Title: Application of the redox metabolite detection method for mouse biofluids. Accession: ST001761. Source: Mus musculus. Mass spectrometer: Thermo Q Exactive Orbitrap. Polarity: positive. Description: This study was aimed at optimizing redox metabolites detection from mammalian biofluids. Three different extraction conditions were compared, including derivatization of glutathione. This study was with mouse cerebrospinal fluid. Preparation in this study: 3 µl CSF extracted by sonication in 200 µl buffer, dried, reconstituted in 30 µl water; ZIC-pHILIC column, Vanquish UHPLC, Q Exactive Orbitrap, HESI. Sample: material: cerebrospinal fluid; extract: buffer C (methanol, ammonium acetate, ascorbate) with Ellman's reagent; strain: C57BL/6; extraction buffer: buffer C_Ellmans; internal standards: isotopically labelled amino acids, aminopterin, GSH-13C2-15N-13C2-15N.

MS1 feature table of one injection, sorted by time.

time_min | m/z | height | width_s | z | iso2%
3.95 | 275.163 | 3.4e4 | 23 | - | -
3.95 | 166.143 | 3.4e4 | 9 | - | -
3.95 | 185.165 | 2.7e4 | 25 | - | -
3.95 | 200.201 | 2.5e4 | 12 | - | -
3.98 | 413.960 | 9.2e4 | 18 | - | -
3.98 | 171.076 | 8.4e4 | 16 | - | -
3.98 | 464.143 | 2.3e4 | 6 | - | -
3.98 | 224.185 | 2.1e4 | 15 | - | -
4.00 | 600.467 | 2.7e4 | 16 | - | -
4.00 | 193.158 | 2.3e4 | 7 | - | -
4.03 | 258.080 | 3.3e4 | 20 | - | -
4.03 | 333.299 | 2.3e4 | 7 | - | -
4.03 | 174.111 | 2.2e4 | 12 | - | -
4.03 | 154.086 | 2.0e4 | 10 | - | -
4.03 | 158.117 | 1.9e4 | 10 | - | -
4.05 | 129.091 | 2.1e4 | 16 | - | -
4.08 | 115.075 | 3.5e4 | 111 | - | -
4.08 | 220.182 | 3.3e4 | 34 | - | -
4.08 | 170.117 | 2.8e4 | 16 | - | -
4.08 | 337.142 | 2.6e4 | 26 | - | -
4.08 | 91.054 | 2.4e4 | 20 | - | -
4.08 | 181.159 | 2.1e4 | 12 | - | -
4.10 | 414.235 | 8.2e4 | 18 | - | -
4.10 | 413.785 | 8.0e4 | 28 | - | -
4.10 | 869.941 | 6.7e4 | 35 | - | -
4.10 | 172.060 | 6.5e4 | 18 | - | -
4.10 | 102.055 | 3.7e4 | 10 | - | -
4.10 | 369.351 | 3.1e4 | 44 | - | -
4.10 | 109.101 | 2.3e4 | 53 | - | -
4.12 | 413.778 | 1.1e5 | 13 | - | -
4.12 | 191.067 | 6.1e4 | 23 | - | -
4.12 | 415.044 | 5.1e4 | 19 | - | -
4.12 | 851.785 | 2.8e4 | 23 | - | -
4.12 | 293.174 | 2.2e4 | 22 | - | -
4.12 | 90.217 | 2.0e4 | 25 | - | -
4.12 | 160.181 | 2.0e4 | 19 | - | -
4.15 | 294.100 | 5.9e4 | 19 | - | -
4.15 | 269.100 | 4.9e4 | 19 | - | -
4.15 | 287.221 | 3.7e4 | 85 | - | -
4.15 | 685.201 | 3.3e4 | 107 | - | -
4.15 | 400.255 | 2.9e4 | 15 | - | -
4.15 | 181.090 | 2.3e4 | 23 | - | -
4.15 | 900.800 | 2.2e4 | 10 | - | -
4.15 | 83.085 | 1.9e4 | 12 | - | -
4.15 | 684.612 | 1.9e4 | 19 | - | -
4.17 | 74.098 | 3.8e4 | 12 | - | -
4.17 | 759.218 | 3.0e4 | 23 | - | -
4.17 | 405.300 | 2.9e4 | 10 | - | -
4.17 | 125.107 | 2.0e4 | 10 | - | -
4.20 | 413.943 | 5.4e4 | 18 | - | -
4.20 | 98.984 | 4.1e4 | 6 | - | -
4.20 | 166.144 | 2.2e4 | 19 | - | -
4.20 | 236.059 | 2.1e4 | 13 | - | -
4.20 | 203.143 | 2.0e4 | 34 | - | -
4.22 | 103.500 | 1.1e5 | 32 | - | -
4.22 | 157.097 | 3.1e4 | 17 | - | -
4.22 | 270.109 | 2.5e4 | 22 | - | -
4.22 | 87.044 | 1.9e4 | 10 | - | -
4.25 | 414.058 | 1.0e5 | 35 | - | -
4.25 | 229.235 | 3.8e4 | 313 | - | -
4.25 | 213.185 | 2.0e4 | 13 | - | -
4.27 | 413.775 | 1.2e5 | 12 | - | -
4.27 | 166.097 | 3.0e4 | 20 | - | -
4.27 | 127.112 | 2.8e4 | 26 | - | -
4.27 | 760.218 | 2.6e4 | 13 | - | -
4.27 | 211.133 | 1.8e4 | 13 | - | -
4.29 | 169.086 | 3.0e4 | 41 | - | -
4.29 | 193.159 | 2.3e4 | 12 | - | -
4.32 | 120.044 | 4.0e4 | 98 | - | -
4.32 | 179.064 | 3.9e4 | 170 | - | -
4.32 | 116.016 | 2.5e4 | 15 | - | -
4.34 | 350.986 | 6.4e4 | 29 | - | -
4.34 | 492.985 | 4.9e4 | 69 | - | -
4.34 | 335.032 | 4.4e4 | 28 | - | -
4.34 | 90.108 | 3.2e4 | 28 | - | -
4.34 | 230.139 | 3.0e4 | 9 | - | -
4.34 | 169.122 | 2.9e4 | 26 | - | -
4.34 | 90.107 | 2.8e4 | 36 | - | -
4.34 | 223.063 | 2.7e4 | 48 | - | -
4.34 | 188.129 | 2.6e4 | 31 | - | -
4.34 | 326.377 | 2.5e4 | 29 | - | -
4.34 | 144.175 | 2.4e4 | 31 | - | -
4.34 | 278.268 | 2.1e4 | 15 | - | -
4.37 | 178.035 | 3.9e4 | 272 | - | -
4.37 | 220.177 | 3.7e4 | 206 | - | -
4.37 | 197.153 | 2.9e4 | 44 | - | -
4.37 | 155.118 | 1.9e4 | 9 | - | -
4.39 | 226.097 | 4.1e4 | 20 | - | -
4.39 | 196.105 | 1.9e4 | 16 | - | -
4.42 | 89.997 | 9.4e4 | 35 | - | -
4.42 | 89.995 | 7.3e4 | 31 | - | -
4.42 | 252.122 | 3.5e4 | 32 | - | -
4.42 | 111.117 | 2.9e4 | 19 | - | -
4.42 | 103.751 | 2.9e4 | 29 | - | -
4.42 | 131.085 | 2.8e4 | 45 | - | -
4.42 | 142.086 | 2.3e4 | 9 | - | -
4.42 | 136.039 | 1.9e4 | 19 | - | -
4.44 | 380.963 | 1.2e5 | 32 | - | -
4.44 | 397.980 | 4.5e4 | 29 | - | -
4.44 | 226.159 | 4.5e4 | 177 | - | -
4.44 | 253.179 | 4.3e4 | 137 | - | -
4.44 | 251.046 | 4.2e4 | 320 | - | -
4.44 | 181.122 | 2.6e4 | 10 | - | -
4.44 | 124.097 | 2.5e4 | 16 | - | -
4.44 | 103.625 | 2.0e4 | 15 | - | -
4.46 | 186.076 | 5.5e4 | 25 | - | -
4.46 | 108.044 | 4.5e4 | 22 | - | -
4.46 | 830.900 | 4.2e4 | 105 | - | -
4.46 | 332.999 | 3.8e4 | 50 | - | -
4.46 | 448.349 | 3.5e4 | 117 | - | -
4.46 | 832.239 | 2.5e4 | 12 | - | -
4.46 | 251.070 | 2.5e4 | 13 | - | -
4.49 | 114.066 | 9.7e4 | 4 | - | -
4.49 | 215.102 | 4.9e4 | 34 | - | -
4.49 | 405.300 | 2.5e4 | 35 | - | -
4.49 | 196.126 | 2.4e4 | 10 | - | -
4.51 | 157.170 | 1.2e5 | 69 | - | -
4.51 | 414.223 | 8.0e4 | 6 | - | -
4.51 | 124.039 | 7.2e4 | 39 | - | -
4.51 | 355.116 | 4.9e4 | 62 | - | -
4.51 | 172.141 | 3.4e4 | 29 | - | -
4.51 | 118.086 | 2.9e4 | 15 | - | -
4.51 | 127.075 | 2.9e4 | 54 | - | -
4.51 | 96.044 | 2.7e4 | 22 | - | -
4.51 | 103.955 | 2.5e4 | 13 | - | -
4.51 | 128.070 | 2.5e4 | 39 | - | -
4.51 | 229.199 | 2.3e4 | 15 | - | -
4.54 | 199.983 | 8.2e4 | 10 | - | -
4.54 | 335.006 | 4.6e4 | 13 | - | -
4.54 | 168.011 | 3.8e4 | 32 | - | -
4.54 | 162.099 | 3.6e4 | 170 | - | -
4.54 | 403.004 | 3.5e4 | 7 | - | -
4.54 | 111.055 | 2.7e4 | 40 | - | -
4.54 | 246.114 | 2.5e4 | 9 | - | -
4.54 | 112.039 | 2.2e4 | 23 | - | -
4.54 | 212.164 | 2.1e4 | 25 | - | -
4.56 | 202.107 | 1.3e5 | 12 | - | -
4.56 | 367.005 | 9.1e4 | 23 | - | -
4.56 | 184.097 | 5.7e4 | 12 | - | -
4.56 | 490.400 | 2.9e4 | 18 | - | -
4.56 | 193.159 | 2.7e4 | 10 | - | -
4.56 | 183.101 | 2.6e4 | 16 | - | -
4.56 | 336.023 | 2.5e4 | 12 | - | -
4.56 | 90.055 | 2.3e4 | 6 | - | -
4.59 | 459.974 | 5.3e4 | 81 | - | -
4.59 | 242.100 | 4.4e4 | 9 | - | -
4.59 | 352.989 | 4.0e4 | 9 | - | -
4.59 | 293.174 | 2.5e4 | 15 | - | -
4.59 | 268.190 | 2.3e4 | 18 | - | -
4.61 | 90.546 | 5.6e4 | 65 | - | -
4.61 | 319.019 | 3.3e4 | 23 | - | -
4.61 | 432.237 | 3.3e4 | 21 | - | -
4.61 | 171.076 | 3.1e4 | 23 | - | -
4.61 | 154.050 | 2.8e4 | 15 | - | -
4.61 | 154.086 | 2.6e4 | 32 | - | -
4.61 | 75.093 | 2.6e4 | 21 | - | -
4.61 | 167.081 | 2.5e4 | 16 | - | -
4.63 | 435.938 | 1.1e5 | 51 | - | -
4.63 | 289.055 | 8.7e4 | 15 | - | -
4.63 | 820.736 | 4.1e4 | 53 | - | -
4.63 | 186.185 | 3.0e4 | 54 | - | -
4.63 | 153.127 | 2.6e4 | 19 | - | -
4.63 | 166.144 | 2.4e4 | 13 | - | -
4.66 | 354.123 | 3.6e4 | 109 | - | -
4.66 | 334.113 | 3.4e4 | 10 | - | -
4.66 | 116.070 | 2.3e4 | 18 | - | -
4.66 | 170.165 | 2.3e4 | 15 | - | -
4.68 | 421.959 | 8.7e4 | 47 | - | -
4.68 | 210.133 | 5.5e4 | 19 | - | -
4.68 | 206.066 | 4.7e4 | 103 | - | -
4.68 | 425.287 | 4.6e4 | 78 | - | -
4.68 | 355.284 | 4.3e4 | 63 | - | -
4.68 | 836.766 | 3.7e4 | 93 | - | -
4.68 | 808.736 | 3.6e4 | 48 | - | -
4.68 | 173.092 | 3.5e4 | 19 | - | -
4.68 | 849.771 | 3.1e4 | 50 | - | -
4.68 | 738.659 | 2.7e4 | 12 | - | -
4.68 | 862.783 | 2.3e4 | 10 | - | -
4.68 | 185.153 | 2.2e4 | 10 | - | -
4.68 | 149.013 | 2.2e4 | 18 | - | -
4.71 | 202.034 | 9.1e4 | 50 | - | -
4.71 | 850.783 | 7.0e4 | 59 | - | -
4.71 | 90.548 | 6.6e4 | 53 | - | -
4.71 | 878.813 | 6.2e4 | 59 | - | -
4.71 | 822.752 | 6.1e4 | 47 | - | -
4.71 | 242.222 | 4.8e4 | 51 | - | -
4.71 | 900.799 | 4.6e4 | 54 | 1 | -
4.71 | 473.319 | 4.3e4 | 25 | - | -
4.71 | 166.072 | 4.1e4 | 18 | - | -
4.71 | 336.105 | 2.6e4 | 26 | - | -
4.71 | 752.513 | 2.3e4 | 21 | - | -
4.71 | 90.659 | 2.3e4 | 26 | - | -
4.71 | 252.159 | 2.2e4 | 18 | - | -
4.73 | 345.086 | 1.0e5 | 31 | - | -
4.73 | 190.050 | 4.0e4 | 211 | - | -
4.73 | 426.209 | 3.9e4 | 92 | - | -
4.73 | 218.138 | 3.6e4 | 21 | - | -
4.73 | 156.065 | 3.6e4 | 23 | - | -
4.73 | 305.303 | 2.8e4 | 16 | - | -
4.73 | 205.137 | 2.7e4 | 7 | - | -
